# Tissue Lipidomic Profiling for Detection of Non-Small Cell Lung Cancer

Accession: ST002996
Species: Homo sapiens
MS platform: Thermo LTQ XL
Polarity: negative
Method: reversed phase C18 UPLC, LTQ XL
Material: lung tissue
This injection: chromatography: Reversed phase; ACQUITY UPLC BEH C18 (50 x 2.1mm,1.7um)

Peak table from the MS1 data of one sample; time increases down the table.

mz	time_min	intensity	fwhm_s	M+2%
790.5350	7.38	2.4e5	21	-
689.5523	7.38	1.4e5	15	-
190.9925	7.38	7.9e4	170	-
562.9948	7.38	6.4e4	94	-
581.0038	7.38	6.3e4	20	-
364.9850	7.38	6.2e4	73	-
475.0196	7.38	5.0e4	15	-
413.0241	7.38	4.9e4	10	-
885.4777	7.43	9.9e4	8	-
873.5510	7.43	5.8e4	18	-
862.5961	7.46	1.9e5	21	-
734.5005	7.46	1.2e5	30	-
210.9984	7.46	6.4e4	25	-
260.9962	7.46	6.1e4	168	-
378.9824	7.46	4.4e4	15	-
734.5351	7.49	1.9e5	23	-
392.9797	7.52	6.9e4	91	-
136.0503	7.52	6.0e4	46	-
158.0810	7.52	6.0e4	41	-
528.9919	7.52	5.8e4	58	-
558.4651	7.54	2.4e5	21	30
636.4819	7.54	2.0e5	23	-
585.4841	7.54	1.1e5	18	-
141.0195	7.54	8.0e4	791	-
170.9899	7.54	7.3e4	84	-
342.9818	7.54	7.1e4	155	-
305.0223	7.54	6.2e4	66	-
613.0109	7.54	5.3e4	30	-
650.4005	7.57	8.0e4	10	-
492.9925	7.57	6.3e4	54	-
327.0057	7.57	6.2e4	117	-
414.3372	7.57	5.4e4	36	-
219.0039	7.57	4.6e4	16	-
185.0809	7.60	7.8e4	514	-
281.0014	7.60	6.7e4	15	-
221.3898	7.60	6.4e4	13	-
142.0496	7.60	6.1e4	61	-
511.0200	7.60	5.7e4	53	-
409.0101	7.60	5.7e4	46	-
158.9773	7.60	5.6e4	51	-
985.4780	7.60	5.5e4	15	-
553.0105	7.60	4.2e4	10	-
953.5370	7.63	1.0e5	36	-
886.6247	7.63	7.2e4	21	-
519.0074	7.63	6.5e4	12	-
551.0309	7.63	6.0e4	13	-
419.0129	7.63	5.8e4	21	-
378.9830	7.63	5.0e4	45	-
760.5483	7.65	1.9e5	30	-
513.0174	7.65	8.8e4	441	-
495.0075	7.65	7.0e4	178	-
255.2325	7.65	5.7e4	10	-
559.0016	7.68	6.9e4	86	-
138.9835	7.68	6.2e4	35	-
449.0228	7.68	5.7e4	119	-
594.5094	7.74	7.0e4	16	-
202.9969	7.74	6.7e4	56	-
584.9977	7.74	5.8e4	20	-
601.0312	7.74	5.2e4	40	-
320.9784	7.74	4.9e4	23	-
782.4969	7.74	4.5e4	10	-
188.9806	7.76	5.3e4	35	-
539.0143	7.76	4.5e4	17	-
736.5499	7.79	1.7e5	23	-
463.0207	7.79	6.8e4	91	-
171.0653	7.79	5.9e4	25	-
491.0142	7.79	5.8e4	83	-
226.8004	7.82	1.9e5	68	-
885.4781	7.82	7.8e4	8	-
596.9975	7.82	6.2e4	15	-
415.0193	7.82	6.1e4	63	-
553.0112	7.82	5.9e4	13	-
884.5693	7.85	7.5e4	18	-
453.0169	7.85	5.8e4	25	-
564.9918	7.85	5.7e4	30	-
474.9829	7.85	5.5e4	23	-
429.0163	7.85	5.3e4	28	-
318.7368	7.87	1.1e5	33	-
507.0072	7.87	7.1e4	81	-
761.5495	7.87	6.7e4	12	-
637.0118	7.87	6.4e4	41	-
443.0138	7.87	6.3e4	33	-
460.9867	7.87	5.8e4	46	-
227.0764	7.87	5.6e4	61	-
210.9985	7.87	5.4e4	15	-
486.9827	7.87	5.3e4	38	-
839.5536	7.87	5.3e4	15	-
219.0039	7.87	4.1e4	10	-
224.8027	7.90	2.7e5	66	-
808.5122	7.90	9.4e4	38	-
402.9828	7.90	6.2e4	130	-
866.5920	7.90	6.1e4	7	-
495.0272	7.90	5.6e4	20	-
409.0103	7.90	5.0e4	12	-
158.0348	7.90	4.8e4	23	-
536.9979	7.90	4.7e4	18	-
563.0142	7.93	6.6e4	83	-
347.0129	7.93	4.8e4	17	-
380.9798	7.93	4.7e4	7	-
144.0190	7.96	6.4e4	99	-
504.9921	7.96	6.4e4	40	-
220.9878	7.96	5.2e4	13	-
469.0106	7.96	5.0e4	13	-
544.9871	7.96	4.5e4	13	-
157.0508	7.99	5.9e4	38	-
571.0014	7.99	5.7e4	15	-
159.0654	7.99	5.5e4	18	-
248.9787	7.99	5.4e4	17	-
178.8793	7.99	5.3e4	18	-
762.5644	8.01	2.4e5	26	-
543.0081	8.01	6.1e4	46	-
282.9806	8.07	6.4e4	96	-
272.9801	8.07	4.4e4	10	-
269.2118	8.10	5.0e4	13	-
255.0054	8.10	5.0e4	28	-
824.5461	8.12	1.3e5	59	-
800.5470	8.12	9.2e4	92	-
120.0553	8.12	6.0e4	66	-
615.0085	8.12	5.6e4	30	-
187.9407	8.15	2.7e5	68	-
864.6109	8.15	1.4e5	26	-
367.2636	8.15	1.3e5	28	-
768.5477	8.15	8.3e4	15	-
583.5330	8.15	7.6e4	20	-
622.9939	8.15	5.4e4	13	-
131.0334	8.15	5.0e4	10	-
367.0186	8.15	4.5e4	18	-
494.9894	8.18	6.3e4	352	-
310.9943	8.18	5.9e4	40	-
566.5144	8.21	1.2e5	17	-
552.9912	8.21	6.2e4	33	-
162.0184	8.21	5.1e4	33	-
337.0288	8.21	4.8e4	20	-
749.5845	8.23	1.1e5	13	-
842.5880	8.23	8.4e4	63	-
381.0170	8.23	7.5e4	178	-
328.9857	8.23	6.5e4	33	-
255.2325	8.23	5.1e4	23	-
597.0182	8.23	5.0e4	18	-
637.5880	8.26	1.1e5	31	-
598.5162	8.26	6.6e4	18	-
132.0553	8.26	5.9e4	51	-
438.9826	8.26	5.2e4	20	-
247.8092	8.29	6.6e4	38	-
281.0018	8.29	4.8e4	26	-
663.4324	8.32	6.3e4	17	-
519.0078	8.32	6.1e4	33	-
462.9829	8.32	6.1e4	135	-
227.0764	8.32	5.4e4	20	-
158.0810	8.32	5.2e4	15	-
520.9858	8.32	4.9e4	15	-
311.2013	8.34	9.9e4	25	-
171.0652	8.34	5.6e4	26	-
638.5925	8.34	5.2e4	18	-
748.4703	8.34	4.7e4	20	-
790.4993	8.37	2.4e5	23	-
849.5500	8.37	1.3e5	36	-
748.5980	8.37	1.1e5	21	-
868.4418	8.37	1.0e5	23	-
180.6299	8.37	9.3e4	20	-
581.0044	8.37	7.4e4	54	-
233.0034	8.37	7.3e4	31	-
148.0503	8.37	7.1e4	63	-
560.9985	8.37	6.8e4	74	-
453.0165	8.37	5.6e4	26	-
504.9917	8.37	5.5e4	16	-
532.9857	8.37	5.5e4	8	-
249.1127	8.37	5.4e4	28	-
527.0142	8.37	5.3e4	10	-
566.9875	8.37	5.2e4	13	-
595.4866	8.40	1.9e5	10	-
423.3264	8.40	1.6e5	71	-
816.5194	8.40	8.8e4	23	-
702.5074	8.40	7.7e4	23	-
545.0046	8.40	7.3e4	224	-
303.2325	8.40	5.8e4	38	-
723.4618	8.40	5.6e4	20	-
414.3373	8.43	6.2e4	23	-
136.0503	8.43	6.0e4	12	-
562.9954	8.43	5.1e4	12	-
815.5990	8.45	2.3e5	25	-
899.5657	8.45	9.2e4	35	-
506.9889	8.45	6.8e4	287	-
142.0496	8.45	5.8e4	31	-
890.5768	8.48	7.1e4	10	-
824.5815	8.48	6.5e4	38	-
392.9794	8.51	7.3e4	12	-
564.9921	8.51	6.2e4	20	-
414.9823	8.51	5.0e4	23	-
719.5407	8.54	1.4e5	23	-
409.0100	8.54	5.3e4	18	-
924.4904	8.56	9.8e4	26	-
801.5640	8.56	9.6e4	41	-
871.5693	8.56	9.4e4	7	-
492.9926	8.56	6.1e4	28	-
270.9805	8.56	6.0e4	139	-
469.0101	8.56	5.6e4	13	-
221.0033	8.56	5.4e4	18	-
337.0288	8.56	4.7e4	18	-
257.0014	8.59	6.0e4	10	-
